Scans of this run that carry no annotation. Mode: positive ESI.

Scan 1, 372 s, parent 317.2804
strong (>30%): 105.0370 149.0654
medium (5-30%): 81.0733 83.0891 95.0889 109.1052 119.0895 123.1217 133.1063 141.1322 147.1215 150.0690
weak (<5%): 93.0739 95.0540 97.1056 105.0730 107.0900 121.1063 135.0482 135.1217 155.1494 161.1381

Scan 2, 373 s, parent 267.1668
strong (>30%): 267.1671
medium (5-30%): 81.0738 91.0576 107.0875 139.0453 154.9496 158.1933 159.0384 193.0458 195.1096 203.0686 209.0915 215.0313 217.0816 249.1535 250.1574 257.1162
weak (<5%): 105.0719 145.1093 175.0351 207.1074 245.1043

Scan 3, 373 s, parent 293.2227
strong (>30%): 95.0527 151.1182
medium (5-30%): 79.0578 81.0731 91.0589 93.0726 95.0896 105.0755 109.0690 109.1060 119.0895 121.1065 123.0817 131.0908 145.1085 149.1023 152.1203 163.1192 165.1340 223.1400 278.2223 293.2218

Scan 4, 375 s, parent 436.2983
strong (>30%): 264.2788 282.2912 436.2945
medium (5-30%): 84.0842 95.0891 107.0887 109.1057 119.0910 133.1062 145.1059 147.1227 155.0180 159.1242 161.1399 265.2835 352.2631 383.3470 405.1737 423.1922 433.2707 433.3086 434.2825

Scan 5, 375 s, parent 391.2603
strong (>30%): 391.2609
medium (5-30%): 149.0632 243.1737 261.1877 349.1802 389.2443
weak (<5%): 83.0894 107.0894 109.1041 133.1024 134.1029 137.0654 147.1216 149.1014 161.1384 225.0874 229.0870 245.0763 273.1132 275.2008 287.2026 371.2242

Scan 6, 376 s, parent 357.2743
strong (>30%): 338.1885 357.2754
medium (5-30%): 105.0373 339.1921 355.2965
weak (<5%): 95.0896 107.0904 109.1053 121.1053 135.1223 147.1221 163.0804 239.1057 247.0932 280.1076 296.2728 311.2031 320.1780 329.2123 340.1938

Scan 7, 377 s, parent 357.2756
strong (>30%): 338.1882 357.2750
medium (5-30%): 163.0816 339.1919 355.2969
weak (<5%): 83.0897 95.0902 105.0372 107.0886 135.1229 142.0308 142.1660 142.9441 239.1052 293.1925 296.2651 311.2036 320.1774 322.3303 329.2169 355.1613 355.2402

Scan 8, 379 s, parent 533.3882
strong (>30%): 533.3870
medium (5-30%): 531.3840
weak (<5%): 374.3139 530.3721

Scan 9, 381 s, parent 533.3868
strong (>30%): 533.3871
medium (5-30%): 531.3854
weak (<5%): 530.3721

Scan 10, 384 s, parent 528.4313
strong (>30%): 89.0631 133.0920 177.1199 525.3516 526.3494
medium (5-30%): 85.1041 95.0876 97.1042 121.1046 125.0658 131.0900 135.1232 141.1689 147.1222 149.0677 175.1524 221.1514 337.2873 371.2436 511.3693 511.4123 513.3698

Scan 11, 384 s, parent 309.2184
strong (>30%): 165.0978 193.1305
medium (5-30%): 123.0490 166.1005 179.1147 194.1343 263.2102
weak (<5%): 79.0576 81.0373 91.0581 93.0752 95.0881 99.0860 105.0738 107.0898 109.0331 151.1200 168.1451 205.1667 245.2001 291.2087

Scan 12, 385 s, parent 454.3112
strong (>30%): 313.2870
medium (5-30%): 98.9880 155.0172 282.2917 314.2903
weak (<5%): 71.0888 81.0733 85.1045 95.0892 109.1056 173.0289 239.2476 283.2932 315.2957 451.3193 452.3341

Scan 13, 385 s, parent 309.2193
strong (>30%): 165.0983 193.1309
medium (5-30%): 123.0491 151.1192 166.1028 179.1134 194.1338 291.2060
weak (<5%): 79.0573 81.0752 93.0744 99.0855 105.0744 107.0901 121.1052 131.0900 135.0870 142.1660 165.1337 245.2012 263.2121 291.2886

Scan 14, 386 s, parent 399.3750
strong (>30%): 296.3074
medium (5-30%): 297.3112
weak (<5%): 298.3152 329.2173

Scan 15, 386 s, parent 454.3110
strong (>30%): 313.2870
medium (5-30%): 95.0892 98.9879 155.0174 282.2912 314.2906
weak (<5%): 85.1049 109.1051 159.1230 173.0289 216.0721 239.2475 283.2933 315.2937 451.2458 451.3123

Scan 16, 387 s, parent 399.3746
strong (>30%): 296.3072
medium (5-30%): 297.3103
weak (<5%): 298.3145 311.2020 329.2140

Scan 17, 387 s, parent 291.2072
strong (>30%): 165.0978
medium (5-30%): 79.0574 81.0729 93.0741 105.0737 107.0526 107.0901 109.1063 119.0899 137.0994 145.1089 147.1232 149.1037 151.1175 154.9487 166.1023 172.9583 190.9718 215.0770 228.9893 245.0782 275.2091

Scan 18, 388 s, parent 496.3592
strong (>30%): 184.0816
medium (5-30%): 86.1000 104.1111 125.0049 313.2869 333.2529 478.3474 493.3339 494.3389 496.3604
weak (<5%): 95.0895 149.1036 165.0975 185.0853 205.1661 258.1210

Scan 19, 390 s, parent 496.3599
strong (>30%): 184.0816
medium (5-30%): 104.1114 125.0054 185.0850 496.3617
weak (<5%): 86.0997 165.0996 258.1208 313.2874 333.2548 478.3487 493.3357 494.3369

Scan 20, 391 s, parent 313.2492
strong (>30%): 105.0379 149.0664
medium (5-30%): 150.0716 313.2497
weak (<5%): 81.0729 91.0564 95.0876 106.0398 107.0891 109.1081 131.0925 135.1227 147.1228 154.1285 156.1822 217.0842 311.2001

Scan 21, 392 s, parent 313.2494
strong (>30%): 105.0375 149.0662
medium (5-30%): 150.0705 298.3226 313.2497
weak (<5%): 81.0743 95.0895 107.0890 109.1046 121.1058 131.0939 135.1216 145.1084 215.0311 217.0828 268.3102 280.3059 311.2041

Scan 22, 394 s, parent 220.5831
strong (>30%): 105.0384 179.0107 197.0203 215.0325
medium (5-30%): 77.0424 91.0563 95.0530 117.0049 150.9892 159.0030 161.0003 171.0439 181.0608 198.0239 199.0719 203.0684 216.0376 217.0848

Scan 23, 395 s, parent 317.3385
strong (>30%): 105.0381 149.0666 268.3126 298.3242
medium (5-30%): 95.0884 109.1058 150.0706 254.2986 269.3162 280.3146 299.3272
weak (<5%): 81.0745 83.0896 95.0531 106.0415 281.3186

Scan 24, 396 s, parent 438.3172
strong (>30%): 266.2965
medium (5-30%): 95.0890 155.0177 155.0807 261.1873 267.2982 279.1997 284.3080 287.2021 331.2320 341.2820 364.2729 375.2595 435.2850 438.3150
weak (<5%): 81.0734 84.0832 121.1052 133.1049 135.1222 349.2491 436.2862

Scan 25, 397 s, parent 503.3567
strong (>30%): 501.3416
medium (5-30%): 147.1233 179.0766 195.0120 313.2883 459.2706 483.3304 485.3421 500.3224 500.3644 500.8220
weak (<5%): 81.0758 93.0743 95.0889 133.1073 135.1228 279.2452 280.1765 313.2330 441.3122 461.2218 487.3597

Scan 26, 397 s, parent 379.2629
strong (>30%): 105.0389 163.0829 379.2634
medium (5-30%): 95.0895 106.0420 107.0897 133.1067 137.1047 149.1393 150.0699 151.0816 164.0857 191.1168 263.0907 297.2545 335.2004 337.2200 353.2180 355.2226 377.2104 377.2467 377.3337

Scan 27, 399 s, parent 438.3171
strong (>30%): 266.2962
medium (5-30%): 155.0188 261.1881 267.3004 284.3085 285.3097 287.2037 331.2278 341.2817 364.2773 375.2587 435.2899 438.3178
weak (<5%): 93.0750 107.0895 109.1055 133.1061 149.1030 305.2110 357.2482 420.3018 435.3272

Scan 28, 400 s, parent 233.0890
strong (>30%): 105.0390 179.0101 197.0213 215.0326
medium (5-30%): 77.0415 95.0538 160.9986 198.0242 216.0352
weak (<5%): 106.0392 106.0543 117.0049 162.0019 171.0431 199.0698 201.0130 202.0214 217.0276 217.0811 219.0228 223.0772 231.1035

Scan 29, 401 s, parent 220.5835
strong (>30%): 105.0386 179.0098 197.0218 215.0328
medium (5-30%): 77.0431 95.0537 117.0065 160.9983 216.0341
weak (<5%): 106.0420 150.9923 155.0425 178.1328 184.1338 198.0259 199.0595 211.0404 217.0865

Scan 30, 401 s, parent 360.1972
strong (>30%): 105.0382 163.0832
medium (5-30%): 106.0420 164.0865
weak (<5%): 197.0210 215.0325

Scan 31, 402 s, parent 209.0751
strong (>30%): 105.0384 179.0094 197.0217
medium (5-30%): 77.0413 95.0514 117.0059 149.0667 155.0476 161.0002 173.0600 185.0560 189.0525 195.0782 201.0495 203.0685 207.0668
weak (<5%): 137.0329

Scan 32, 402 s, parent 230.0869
strong (>30%): 105.0387 179.0096 197.0220 215.0330
medium (5-30%): 95.0528 160.9986
weak (<5%): 77.0417 106.0421 117.0067 163.0846 198.0256 216.0361

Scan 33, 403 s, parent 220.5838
strong (>30%): 105.0401 179.0103 197.0224 215.0327
medium (5-30%): 77.0437 95.0534 106.0424 160.9990 216.0383
weak (<5%): 77.0302 117.0060 128.9896 166.0007 178.9761 184.0144 198.0250 199.0236 203.0663 211.0319 217.0857 219.0294

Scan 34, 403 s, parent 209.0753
strong (>30%): 105.0389 179.0091 197.0211
medium (5-30%): 77.0424 95.0532 106.0422 117.0083 149.0673 155.0480 161.0014 167.0470 171.0438 173.0595 181.0585 189.0529 193.0475 203.0690
weak (<5%): 93.0745 124.9961 128.9915 137.0346 199.0707

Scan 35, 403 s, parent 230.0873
strong (>30%): 105.0391 179.0104 197.0222 215.0333
medium (5-30%): 77.0434 95.0537 160.9990 216.0365
weak (<5%): 56.9692 106.0430 117.0076 163.0835 198.0261

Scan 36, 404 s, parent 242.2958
strong (>30%): 105.0388 179.0107 197.0213 215.0332
medium (5-30%): 77.0409 95.0529 98.9925 106.0429 117.0071 150.9908 161.0000 163.0853 198.0259 216.0378 242.2956
weak (<5%): 217.0886 221.0394

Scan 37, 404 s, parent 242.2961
strong (>30%): 105.0395 179.0110 197.0218 215.0333
medium (5-30%): 77.0429 95.0548 106.0407 117.0080 150.9910 160.9986 163.0831 216.0351 233.0458 242.2973
weak (<5%): 83.0899 85.1054 180.0164 183.0041 191.0665 198.0228

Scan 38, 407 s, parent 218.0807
strong (>30%): 105.0392 197.0213 215.0338
medium (5-30%): 77.0424 95.0528 105.0739 160.9989 167.0429 179.0105 185.0586 189.0516 199.0762 216.0400

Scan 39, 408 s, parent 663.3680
strong (>30%): 365.1536 663.3667
medium (5-30%): 366.1573
weak (<5%): 89.0646 121.0712 133.0928 163.0818 177.1217 247.2179 317.2235 337.2232 367.1609 451.2498 543.4117 645.3939 660.4396 661.4420

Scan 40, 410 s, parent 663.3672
strong (>30%): 365.1540 663.3667
medium (5-30%): 366.1567 661.4286
weak (<5%): 89.0639 133.0921 144.0842 166.0982 177.1203 243.1113 247.2173 291.2449 319.2407 337.1216 337.2220 367.1592 407.2216 451.2476 543.4126 563.4256 639.4101 660.4387

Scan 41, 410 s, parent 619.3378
strong (>30%): 619.3385
medium (5-30%): 321.2552
weak (<5%): 89.0635 121.0702 133.0923 144.0844 166.0979 177.1206 247.2186 291.2430 322.2581 407.2240 451.2516 476.0168 478.0101 495.2794 499.3854 500.3884 540.0339 558.0427 601.3698 617.4021

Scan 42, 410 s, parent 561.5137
strong (>30%): 559.4059 561.5131
medium (5-30%): 89.0632 109.1068 121.0700 133.0925 144.0839 177.1208 247.2162 291.2451 293.2612 307.2773 321.2964 405.3887 407.2242 419.4077 449.3835 451.2512 463.4013 495.2786 543.5041 559.3528

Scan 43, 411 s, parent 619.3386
strong (>30%): 619.3384
medium (5-30%): 321.2556 617.4025
weak (<5%): 89.0634 121.0701 133.0919 144.0844 166.0984 177.1204 247.2180 291.2473 318.2251 322.2574 393.9871 407.2244 451.2538 478.0117 495.2756 499.3823 500.3907 540.0313 558.0406

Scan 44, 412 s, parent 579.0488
strong (>30%): 133.0923 576.3123 577.3136
medium (5-30%): 89.0638 121.0701 124.0873 144.0837 147.0878 165.0984 166.0987 177.1205 188.1125 247.2172 291.2446 363.1985 407.2238 451.2505 495.2788 575.3101 575.4155 576.4204 577.4221

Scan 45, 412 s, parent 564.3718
strong (>30%): 561.4226 562.4263
medium (5-30%): 89.0636 133.0925 177.1215 247.2165 407.2218 451.2512 561.5135 562.5165
weak (<5%): 121.0700 144.0847 165.0982 166.0986 291.2449 307.2803 363.1960 495.2775 543.5040

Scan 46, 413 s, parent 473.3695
strong (>30%): 473.3693
medium (5-30%): 471.3572
weak (<5%): 95.0924 98.9888 107.0910 109.1079 121.0721 121.1080 133.0976 135.1237 149.1057 149.1386 155.0192 165.1020 189.1739 207.0666 217.1697 235.1795 317.2271 415.2707 433.2850 451.2929

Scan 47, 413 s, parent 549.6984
strong (>30%): 133.0931 547.3925
medium (5-30%): 89.0641 121.0713 144.0799 162.0852 165.1017 166.0977 177.1225 221.1512 247.2183 291.2458 337.2253 363.1985 407.2247 411.3824 451.2532 473.3679 495.2821 513.4193 546.3899

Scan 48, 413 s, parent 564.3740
strong (>30%): 561.4258 562.4292
medium (5-30%): 561.5166 562.5206
weak (<5%): 89.0642 133.0932 177.1231 247.2186 407.2245 451.2540

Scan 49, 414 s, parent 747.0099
strong (>30%): 89.0644 133.0931 144.0850 166.0996 177.1219 247.2194 291.2479 649.4836
medium (5-30%): 121.0709 147.0883 155.1082 165.1000 188.1138 210.1291 221.1501 248.2225 292.2498 407.2256 451.2545 495.2812 650.4879 745.4131

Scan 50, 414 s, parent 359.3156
strong (>30%): 95.0905 105.0388 107.0921 109.1066 121.1076 133.1095 135.1248 149.1418 163.0851 163.1569 359.3156
medium (5-30%): 81.0742 93.0764 105.0759 123.1240 147.1269 151.1228 175.1599 177.1406 189.1767 195.1487 249.1977

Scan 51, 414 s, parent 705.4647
strong (>30%): 705.4635
medium (5-30%): 133.0943 144.0863 247.2205 605.4576 702.4550
weak (<5%): 89.0651 121.0719 165.1010 166.1003 177.1232 188.1148 221.1503 291.2495 363.2000 365.1570 407.2271 451.2563 495.2857 606.4607 702.9592 703.4687

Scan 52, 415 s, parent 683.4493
strong (>30%): 683.4489
medium (5-30%): 133.0939 247.2202 680.4417
weak (<5%): 89.0647 121.0722 144.0860 147.0886 166.1005 177.1231 188.1145 210.1296 221.1508 291.2504 363.1988 407.2286 451.2559 495.2850 605.4595 680.5014 680.9444 681.4440

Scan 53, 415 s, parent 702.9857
strong (>30%): 89.0650 133.0943 144.0858 177.1231 247.2204 291.2492 407.2277 451.2582 605.4587 701.3849
medium (5-30%): 121.0715 147.0889 165.1007 166.1001 188.1145 210.1299 221.1528 248.2232 292.2520 363.1978 495.2838 606.4598

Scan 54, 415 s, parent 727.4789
strong (>30%): 727.4785
medium (5-30%): 133.0942 177.1232 247.2207 291.2489
weak (<5%): 89.0649 121.0720 144.0860 147.0899 166.1006 188.1142 210.1312 221.1522 363.2002 407.2278 451.2581 495.2849 649.4866 724.4716 724.5295 724.9822 725.4890

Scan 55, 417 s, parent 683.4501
strong (>30%): 683.4500
medium (5-30%): 133.0939 247.2208 680.4423
weak (<5%): 89.0650 121.0726 144.0864 166.1007 177.1238 188.1157 210.1307 221.1518 291.2496 363.1979 407.2281 451.2567 452.2605 495.2866 605.4573 680.4972 680.9460 681.4530

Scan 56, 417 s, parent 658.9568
strong (>30%): 89.0653 121.0720 133.0942 144.0860 166.1010 177.1238 247.2211 291.2502 407.2285 451.2577 561.4312
medium (5-30%): 85.1069 147.0894 165.1017 188.1157 221.1523 263.2540 433.2916 451.3005 495.2862 657.3576 657.4092

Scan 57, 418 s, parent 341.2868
strong (>30%): 341.2858
medium (5-30%): 105.0394 163.0852
weak (<5%): 83.0913 95.0904 105.0773 107.0901 109.1078 122.1049 123.0865 145.1082 164.0903 217.0894 227.0999 231.1043 233.0802 259.0995 283.1666 296.2781 322.2961 339.1293 339.2370

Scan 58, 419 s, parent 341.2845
strong (>30%): 341.2843
medium (5-30%): 105.0398 163.0837
weak (<5%): 93.0748 95.0890 106.0417 107.0890 121.1076 133.1067 135.1217 164.0863 227.0933 245.0846 264.2817 265.2841 297.1650 339.2095 339.2406

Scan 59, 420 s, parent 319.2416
strong (>30%): 319.2415
medium (5-30%): 81.0747 91.0599 105.0385 109.0813 149.0646 189.0549 217.0882 245.0804 251.0932 309.1869 317.2213

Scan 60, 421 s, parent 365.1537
strong (>30%): 365.1550
medium (5-30%): 89.0647 93.0731 105.0379 107.0886 109.1065 121.1085 133.1057 135.1227 159.1252 215.1933 243.1099 347.3223 363.2684
weak (<5%): 95.0900 147.1201 149.1417 161.1368 177.1240 187.1605 189.1763 263.0920

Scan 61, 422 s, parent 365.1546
strong (>30%): 365.1550
medium (5-30%): 86.1003 95.0904 105.0387 109.1055 112.0821 243.1130 346.3314 363.2701
weak (<5%): 89.0643 93.0764 121.1033 133.1063 135.1222 154.1310 161.1414 163.0824 196.1814 215.0332 251.0926 363.2322 363.3576

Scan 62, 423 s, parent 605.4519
strong (>30%): 605.4525
weak (<5%): 89.0641 133.0928 144.0854 177.1212 319.2397 365.1548 602.2366 602.3788 602.4293 603.2431 603.4416

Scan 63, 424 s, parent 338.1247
strong (>30%): 264.2789 338.1255
medium (5-30%): 93.0730 95.0903 109.1029 199.0732 227.1114 251.0902 297.2736 321.2264 335.2029 336.2035

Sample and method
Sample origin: Homo sapiens
Instrument: impact
Run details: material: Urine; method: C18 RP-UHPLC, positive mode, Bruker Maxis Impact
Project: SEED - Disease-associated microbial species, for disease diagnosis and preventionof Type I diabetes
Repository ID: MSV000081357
